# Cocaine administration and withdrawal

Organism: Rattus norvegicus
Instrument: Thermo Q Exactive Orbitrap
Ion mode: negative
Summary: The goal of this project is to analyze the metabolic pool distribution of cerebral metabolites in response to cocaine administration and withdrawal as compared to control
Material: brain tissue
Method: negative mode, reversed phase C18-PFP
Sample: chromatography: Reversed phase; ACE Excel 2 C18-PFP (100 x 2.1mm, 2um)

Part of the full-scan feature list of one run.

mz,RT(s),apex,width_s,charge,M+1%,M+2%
550.9,329,1.6e6,2,1,47,7
445.5,329,1.9e5,2,-,-,-
661.4,329,1.1e5,2,1,57,-
314.0,329,9.2e4,2,-,-,-
804.5,329,5.7e4,2,-,-,-
761.6,329,4.7e4,2,-,-,-
269.3,329,1.4e7,3,1,20,3
331.3,329,8.5e6,2,1,27,3
538.5,329,2.3e5,5,-,-,-
314.9,329,1.6e5,3,-,-,-
600.6,329,1.4e5,1,-,-,-
540.1,329,9.9e4,3,-,-,-
475.4,329,8.4e4,2,-,-,-
601.2,329,7.4e4,3,-,-,-
728.3,329,5.6e4,2,-,-,-
248.3,330,2.5e5,2,1,15,-
833.6,330,2.4e5,5,-,-,-
302.5,330,1.6e5,1,-,-,-
301.6,330,6.8e4,2,-,-,-
645.6,330,5.3e4,6,-,-,-
415.0,330,5.2e4,1,-,-,-
303.4,330,7.7e4,5,-,-,-
319.4,331,2.9e5,2,1,24,-
832.7,331,7.6e4,7,-,-,-
446.5,331,5.1e4,5,-,-,-
517.4,331,5.1e4,2,-,-,-
450.3,331,1.1e6,2,1,26,6
901.0,331,1.1e5,3,1,68,-
660.9,331,8.7e4,4,-,-,-
533.8,331,8.0e4,1,1,16,-
540.0,331,7.7e4,5,-,-,-
353.0,331,6.2e4,3,-,-,-
307.3,331,4.3e6,2,1,21,3
205.2,331,9.8e5,2,1,15,1
339.3,331,7.9e4,2,-,-,-
346.4,331,7.4e4,29,-,-,-
476.3,332,4.3e5,2,1,27,7
834.5,332,1.4e5,5,-,-,-
877.3,332,8.1e4,6,-,-,-
878.4,332,7.9e4,4,1,27,-
871.3,332,7.0e4,2,-,-,-
357.3,332,4.1e5,2,1,26,8
897.3,332,5.7e4,3,1,58,-
279.3,333,1.4e5,6,-,-,-
889.2,333,9.9e4,5,-,-,-
295.3,333,2.9e6,2,1,20,3
875.6,333,1.2e5,5,-,-,-
615.9,333,4.9e4,2,1,58,-
500.3,334,7.5e5,2,1,28,5
394.4,334,5.4e4,1,-,-,-
559.6,334,9.3e4,4,1,56,-
978.0,334,6.0e4,3,-,-,-
318.6,335,3.2e7,2,1,18,2
476.3,335,2.0e6,2,1,22,4
637.5,335,1.8e6,2,1,21,5
952.9,335,2.8e5,2,1,53,-
363.4,335,1.8e5,1,-,-,-
650.3,335,8.8e4,2,1,40,26
634.7,335,8.1e4,3,-,-,-
614.1,335,7.9e4,2,-,-,-
975.4,335,5.6e4,2,-,-,-
317.6,335,7.5e6,2,-,-,-
316.8,335,1.4e6,2,-,-,-
636.5,335,5.8e5,2,-,-,-
364.2,335,4.2e5,2,-,-,-
759.6,335,9.9e4,4,-,-,-
315.6,335,6.9e4,2,-,-,-
601.4,335,6.2e5,2,-,-,-
333.4,335,2.3e5,3,1,32,10
923.6,335,5.2e4,3,-,-,-
602.1,336,9.4e5,2,1,33,9
396.0,336,1.2e5,2,-,-,-
564.3,336,9.5e4,4,-,-,-
587.3,336,4.9e4,3,-,-,-
283.3,336,7.0e7,2,1,18,2
328.9,336,9.7e5,2,1,19,-
615.0,336,1.9e5,2,-,-,-
616.0,336,1.8e5,2,1,44,-
328.4,336,1.8e5,3,-,-,-
589.6,336,1.2e5,2,1,30,-
367.2,336,8.8e4,4,1,20,-
824.4,336,8.8e4,2,-,-,-
381.1,336,7.6e4,2,-,-,-
629.1,336,6.2e4,3,-,-,-
567.0,337,7.5e6,2,1,39,7
565.7,337,5.6e5,2,-,-,-
900.6,337,7.4e4,3,-,-,-
231.3,337,7.1e4,3,-,-,-
607.0,337,5.7e4,2,-,-,-
464.4,337,9.6e4,2,1,18,-
901.1,337,8.6e4,2,1,50,-
635.6,338,7.7e4,2,-,-,-
592.0,338,6.1e4,2,1,41,-
578.1,338,9.0e4,2,1,28,-
923.2,339,5.5e4,3,1,53,-
883.6,339,4.8e4,3,1,47,-
309.3,339,4.3e6,2,1,21,3
359.4,339,1.4e5,2,1,31,4
354.9,339,6.8e4,3,1,30,-
888.7,339,6.6e4,3,-,-,-
478.3,340,1.1e6,2,1,24,5
363.2,340,2.2e5,2,1,25,4
295.3,340,1.2e5,2,1,31,-
257.3,340,8.4e4,2,-,-,-
957.3,340,8.3e4,2,-,-,-
561.7,340,7.1e4,2,-,-,-
562.8,340,5.3e4,2,-,-,-
393.0,340,5.3e4,3,-,-,-
275.3,340,1.4e5,2,1,16,-
392.6,340,6.8e4,3,1,31,-
219.2,340,6.3e4,3,1,19,7
659.8,341,4.7e4,9,-,-,-
297.3,341,5.1e5,2,1,20,-
568.0,341,3.4e5,2,1,26,7
554.1,341,3.1e5,2,1,25,10
452.3,341,4.6e5,2,1,25,5
889.2,342,6.9e4,22,-,-,-
580.1,342,1.0e5,2,1,36,-
594.0,343,7.6e4,2,1,36,-
584.0,343,4.9e4,2,1,35,-
297.3,344,6.2e5,2,1,19,11
561.9,344,1.4e5,3,1,24,-
478.4,344,4.9e6,2,1,25,5
957.0,344,6.7e5,2,1,47,14
979.5,344,1.1e5,2,1,41,-
543.7,344,5.1e4,2,1,49,-
956.4,345,1.2e5,2,-,-,-
618.0,346,2.7e5,2,1,26,8
604.1,346,2.0e5,2,1,37,11
695.4,346,1.8e5,2,1,50,11
796.1,346,5.9e4,8,-,-,-
594.0,347,4.3e5,2,1,35,7
389.2,347,1.4e6,2,1,25,5
580.1,347,5.3e5,3,1,23,6
301.2,347,5.0e5,2,1,21,-
375.1,347,1.8e5,2,1,27,-
315.2,347,1.7e5,2,1,21,-
859.5,347,8.8e4,5,1,45,-
492.4,347,6.4e4,2,1,29,-
417.6,347,5.7e4,2,-,-,-
323.4,347,5.2e4,3,-,-,-
283.3,348,7.6e5,2,1,24,-
418.7,348,1.9e5,2,1,27,10
407.0,348,1.7e5,2,1,31,-
645.6,348,5.1e4,7,-,-,-
874.8,349,8.7e4,3,-,-,-
876.3,350,1.1e5,30,1,48,-
277.3,350,1.0e6,3,1,20,-
394.9,350,4.4e5,3,1,20,7
365.2,350,3.6e5,3,1,22,4
259.3,350,3.0e5,2,1,17,-
350.4,350,2.2e5,2,-,-,-
291.2,350,8.2e4,2,1,21,-
393.6,350,7.8e4,2,-,-,-
394.6,351,4.2e5,2,1,21,-
350.9,351,3.0e5,2,1,21,-
904.5,351,6.4e4,6,1,65,18
383.0,351,4.8e4,3,1,22,-
556.1,351,6.1e4,2,1,31,-
875.5,352,1.2e5,4,-,-,-
311.4,353,3.3e6,2,1,24,3
875.3,353,1.5e5,16,-,-,-
357.0,353,7.3e4,3,1,28,-
253.3,354,1.3e6,2,1,18,-
345.3,354,2.3e5,46,-,-,-
370.8,355,4.7e5,2,1,17,4
326.9,355,3.2e5,2,1,22,-
538.6,355,4.9e4,8,-,-,-
596.0,355,1.6e5,3,1,27,10
582.1,355,1.5e5,2,1,34,10
631.6,355,6.3e4,5,-,-,-
337.4,356,1.7e5,2,1,24,-
415.2,357,2.6e5,2,1,29,-
556.1,357,2.6e5,2,1,31,7
570.0,357,2.4e5,2,1,34,7
309.2,357,5.6e4,2,1,21,-
279.3,357,4.1e5,2,1,21,-
396.8,357,1.4e5,2,1,24,-
367.4,357,5.5e4,4,-,-,-
480.4,358,4.5e5,2,1,38,7
352.9,358,1.3e5,2,1,26,-
965.3,359,8.6e4,4,-,-,-
391.2,359,1.9e6,2,1,25,4
303.3,359,1.6e6,2,1,24,3
285.2,359,1.4e6,2,1,19,3
409.0,359,2.7e5,2,1,27,4
317.2,359,2.2e5,2,1,23,5
419.7,359,1.1e5,2,-,-,-
299.3,359,9.9e4,2,-,-,-
377.1,360,6.9e5,2,1,19,2
420.7,360,6.8e5,2,-,-,-
661.6,360,7.5e4,11,1,29,-
355.4,360,6.6e4,2,1,28,-
742.8,360,4.8e4,9,1,45,-
417.3,361,4.9e4,3,-,-,-
596.0,361,7.0e5,2,1,31,8
582.1,361,6.5e5,3,1,30,8
566.4,361,1.1e5,2,1,36,17
595.4,361,1.0e5,4,-,-,-
435.3,361,8.7e4,2,1,24,-
979.7,361,4.8e4,2,-,-,-
352.9,362,1.4e6,2,1,20,4
659.6,362,5.5e5,7,1,45,-
395.5,362,1.1e5,3,-,-,-
565.7,362,8.3e4,5,-,-,-
648.7,362,8.3e4,46,1,57,-
874.6,362,5.9e4,9,-,-,-
831.6,362,4.9e4,32,-,-,-
279.3,362,5.0e6,2,1,20,-
396.7,362,1.7e6,2,1,20,4
352.2,362,2.3e5,2,-,-,-
370.9,362,6.5e4,2,-,-,-
91.1,362,5.7e4,2,-,-,-
396.1,363,1.7e5,3,-,-,-
564.6,363,1.3e5,18,-,-,-
325.3,363,1.2e5,2,1,24,14
807.5,363,5.2e4,3,-,-,-
417.3,365,5.8e5,2,1,28,5
329.3,365,1.8e5,2,-,-,-
446.6,365,1.5e5,3,1,24,10
403.0,365,1.3e5,1,1,27,-
311.3,365,5.5e4,3,1,28,-
343.3,365,5.3e4,2,-,-,-
634.8,366,5.1e4,21,-,-,-
351.3,366,5.4e4,3,-,-,-
267.3,367,7.6e4,3,1,20,-
925.2,369,1.3e5,3,1,38,-
305.3,371,1.6e5,2,1,29,3
393.3,371,8.2e4,2,1,23,-
409.4,371,1.5e5,4,1,44,11
422.7,371,8.2e4,2,-,-,-
378.9,371,6.7e4,2,1,13,-
889.3,371,6.4e4,5,-,-,-
874.6,371,5.9e4,4,-,-,-
863.4,372,6.6e4,6,1,70,16
873.7,373,5.0e4,22,-,-,-
398.9,375,1.1e5,3,1,24,-
354.9,375,8.5e4,2,1,28,-
281.3,375,3.2e5,2,1,17,-
400.9,376,5.3e4,5,1,10,-
